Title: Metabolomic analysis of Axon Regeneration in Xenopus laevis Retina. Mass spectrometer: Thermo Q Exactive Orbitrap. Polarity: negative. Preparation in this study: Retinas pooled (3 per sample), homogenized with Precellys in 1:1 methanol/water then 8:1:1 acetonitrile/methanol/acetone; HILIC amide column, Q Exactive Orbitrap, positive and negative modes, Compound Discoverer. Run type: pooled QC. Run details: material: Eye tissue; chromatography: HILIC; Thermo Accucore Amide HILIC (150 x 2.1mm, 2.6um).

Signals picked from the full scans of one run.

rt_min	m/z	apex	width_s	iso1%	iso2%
14.33	189.857	5.6e3	16	-	-
14.33	203.947	5.0e3	18	-	-
14.33	253.827	4.8e3	13	-	-
14.33	118.930	4.4e3	14	-	-
14.33	330.964	4.0e3	33	-	-
14.33	172.867	4.0e3	25	-	-
14.33	447.672	4.0e3	11	-	-
14.33	142.896	3.8e3	42	-	-
14.33	261.813	3.7e3	31	-	-
14.33	305.963	3.7e3	14	-	-
14.33	148.906	3.4e3	8	-	-
14.33	150.886	3.4e3	8	-	-
14.33	434.579	3.3e3	18	-	-
14.33	112.982	3.2e3	8	-	-
14.33	432.582	3.0e3	22	-	-
14.33	203.844	3.0e3	28	-	-
14.33	307.961	2.8e3	11	-	-
14.33	183.889	2.6e3	20	-	-
14.33	165.836	2.5e3	14	-	-
14.33	208.059	2.4e3	20	-	-
14.33	116.971	2.3e3	25	-	-
14.33	414.612	2.2e3	8	-	-
14.33	194.915	2.2e3	22	-	-
14.33	260.816	2.1e3	14	-	-
14.33	211.830	2.1e3	15	-	-
14.33	237.861	2.1e3	41	-	-
14.33	422.600	2.0e3	14	-	-
14.33	265.851	2.0e3	24	-	-
14.33	181.899	1.9e3	40	-	-
14.33	156.911	1.8e3	28	-	-
14.33	181.838	1.7e3	34	-	-
14.33	186.863	1.7e3	40	-	-
14.33	139.896	1.7e3	38	-	-
14.33	215.868	1.5e3	42	-	-
14.33	247.890	1.5e3	22	-	-
14.33	131.035	1.3e3	34	-	-
14.33	148.950	1.3e3	22	-	-
14.33	177.865	1.3e3	21	-	-
14.33	218.988	1.2e3	13	-	-
14.33	300.094	1.2e3	36	-	-
14.33	191.858	1.1e3	16	-	-
14.33	141.894	1.1e3	22	-	-
14.33	103.980	9.0e2	35	-	-
14.33	245.989	8.3e2	17	-	-
14.36	197.779	1.7e3	27	-	-
14.36	152.925	1.2e3	20	-	-
14.40	187.894	1.1e3	29	-	-
14.42	84.950	4.9e4	9	-	-
14.42	102.956	2.2e4	9	-	-
14.42	91.004	3.5e3	13	-	-
14.42	244.807	2.2e3	29	-	-
14.42	195.803	2.2e3	22	-	-
14.42	90.979	1.7e3	11	-	-
14.42	75.007	1.3e3	29	-	-
14.42	90.993	1.3e3	22	-	-
14.45	193.815	9.3e4	30	-	-
14.45	134.865	7.2e4	9	-	-
14.45	164.835	5.2e4	5	-	-
14.45	198.808	4.2e4	14	-	-
14.45	196.811	3.4e4	20	5	-
14.45	157.871	2.5e4	16	-	-
14.45	197.802	1.5e4	22	-	-
14.45	178.880	1.3e4	13	-	-
14.45	195.806	1.2e4	20	-	-
14.45	160.843	8.0e3	7	-	-
14.45	409.656	5.8e3	28	-	-
14.45	179.841	5.5e3	5	-	-
14.45	172.083	5.1e3	7	-	-
14.45	417.644	5.0e3	20	-	-
14.45	253.827	4.5e3	7	-	-
14.45	142.909	4.3e3	7	-	-
14.45	161.849	2.8e3	7	-	-
14.45	217.860	2.8e3	27	-	-
14.45	158.978	2.6e3	20	-	-
14.45	435.692	2.4e3	25	-	-
14.45	163.846	2.3e3	7	-	-
14.45	246.805	2.3e3	22	-	-
14.45	173.093	1.8e3	17	-	-
14.45	182.899	1.8e3	38	-	-
14.45	224.803	1.7e3	9	-	-
14.45	144.893	1.6e3	31	-	-
14.45	172.870	1.6e3	38	-	-
14.45	387.078	1.6e3	30	-	-
14.45	207.829	1.1e3	14	-	-
14.45	199.776	1.1e3	16	-	-
14.45	165.902	1.1e3	14	-	-
14.45	430.585	1.0e3	24	-	-
14.45	172.027	9.1e2	14	-	-
14.48	158.990	2.6e4	16	-	-
14.48	415.647	1.3e4	17	-	-
14.48	199.799	5.4e3	17	-	-
14.48	384.161	2.5e3	18	-	-
14.48	227.793	1.8e3	20	-	-
14.48	472.038	1.6e3	20	-	-
14.48	436.576	1.5e3	20	-	-
14.48	195.839	1.4e3	22	-	-
14.48	87.720	1.2e3	25	-	-
14.48	433.100	1.2e3	14	-	-
14.48	789.477	1.1e3	29	-	-
14.48	302.028	1.0e3	22	-	-
14.48	201.909	9.0e2	36	-	-
14.51	144.922	3.0e4	9	-	-
14.51	135.894	7.6e3	18	-	-
14.51	195.004	1.1e3	13	-	-
14.51	200.997	9.9e2	17	-	-
14.51	173.925	8.6e2	34	-	-
14.54	257.046	1.1e3	47	-	-
14.57	194.988	1.1e4	9	-	-
14.57	172.083	6.8e3	31	-	-
14.57	208.059	2.8e3	27	-	-
14.57	208.069	2.2e3	40	-	-
14.57	197.837	1.5e3	20	-	-
14.57	138.019	1.1e3	27	-	-
14.57	121.912	1.1e3	13	-	-
14.57	236.080	1.0e3	35	-	-
14.57	288.994	9.2e2	18	-	-
14.61	200.119	1.8e4	28	-	-
14.61	68.994	7.9e3	40	-	-
14.61	665.042	1.7e3	26	-	-
14.61	382.158	8.4e2	41	-	-
14.64	162.981	3.4e4	21	-	-
14.64	169.863	7.7e3	18	-	-
14.64	179.892	7.1e3	17	-	-
14.64	132.899	2.9e3	25	-	-
14.64	451.038	1.5e3	15	-	-
14.64	218.965	1.1e3	22	-	-
14.64	300.939	1.0e3	18	-	-
14.67	257.819	9.5e4	7	-	-
14.67	255.822	9.4e4	7	-	-
14.67	219.855	6.6e4	9	-	-
14.67	221.852	6.3e4	7	3	33
14.67	84.950	6.1e4	13	-	-
14.67	82.971	4.8e4	30	-	-
14.67	180.972	3.8e4	7	-	-
14.67	158.990	3.8e4	13	-	-
14.67	119.034	3.3e4	9	5	-
14.67	259.816	3.2e4	7	-	-
14.67	127.000	2.7e4	7	-	-
14.67	159.844	2.6e4	7	-	-
14.67	128.959	2.4e4	9	-	-
14.67	102.956	2.3e4	5	-	-
14.67	129.975	2.1e4	7	-	-
14.67	107.993	1.7e4	20	-	-
14.67	248.960	1.7e4	7	-	-
14.67	164.839	1.5e4	7	-	-
14.67	162.841	1.4e4	9	-	-
14.67	146.965	1.3e4	9	-	-
14.67	119.946	1.3e4	7	-	-
14.67	104.953	1.0e4	9	-	-
14.67	140.912	9.8e3	7	-	-
14.67	177.844	9.1e3	11	-	-
14.67	170.943	8.9e3	9	-	-
14.67	144.991	7.8e3	45	-	-
14.67	179.902	6.6e3	7	-	-
14.67	189.931	6.4e3	7	-	-
14.67	256.822	6.1e3	7	-	-
14.67	166.834	6.0e3	7	-	-
14.67	316.948	5.9e3	7	-	-
14.67	121.943	5.8e3	7	-	-
14.67	238.931	5.4e3	7	-	-
14.67	223.798	5.1e3	5	-	-
14.67	118.930	5.0e3	13	-	-
14.67	164.837	4.9e3	7	-	-
14.67	166.836	4.1e3	7	-	-
14.67	196.946	4.0e3	9	-	-
14.67	197.963	3.6e3	11	-	-
14.67	110.898	3.5e3	7	-	-
14.67	88.003	3.5e3	11	-	-
14.67	160.915	3.3e3	9	-	-
14.67	193.918	3.1e3	7	-	-
14.67	168.831	3.0e3	9	-	-
14.67	264.935	3.0e3	11	-	-
14.67	112.986	2.8e3	22	-	-
14.67	130.956	2.7e3	9	-	-
14.67	384.936	2.3e3	9	-	-
14.67	197.882	2.3e3	33	-	-
14.67	398.951	2.0e3	9	-	-
14.67	228.903	2.0e3	9	-	-
14.67	189.861	1.8e3	9	-	-
14.67	110.975	1.6e3	17	-	-
14.67	154.880	1.2e3	36	-	-
14.67	90.979	1.0e3	11	-	-
14.67	243.010	9.5e2	12	-	-
14.70	92.927	2.5e4	7	-	-
14.70	94.989	1.7e4	9	-	-
14.70	94.924	1.4e4	7	-	-
14.70	96.986	5.9e3	9	-	-
14.70	96.959	3.2e3	11	-	-
14.70	183.919	1.1e3	14	-	-
14.76	173.006	1.3e3	14	-	-
14.81	156.056	5.1e3	37	-	-
14.84	257.819	5.9e4	7	-	-
14.84	84.950	5.7e4	13	-	-
14.84	255.822	5.5e4	7	-	-
14.84	180.972	3.3e4	7	-	-
14.84	212.979	3.2e4	34	-	-
14.84	127.000	2.5e4	7	-	-
14.84	161.841	2.0e4	7	-	-
14.84	129.975	2.0e4	7	-	-
14.84	159.844	1.9e4	7	-	-
14.84	200.119	1.9e4	11	-	-
14.84	189.920	1.8e4	9	-	-
14.84	259.816	1.8e4	7	-	-
14.84	248.960	1.8e4	7	-	-
14.84	162.842	1.3e4	7	-	-
14.84	135.970	1.2e4	7	-	-
14.84	316.948	5.7e3	7	-	-
14.84	131.914	3.7e3	13	-	-
14.84	222.855	1.8e3	39	-	-
14.84	124.006	1.5e3	49	-	-
14.88	105.018	1.1e5	8	-	-
14.91	164.836	9.2e3	8	-	-
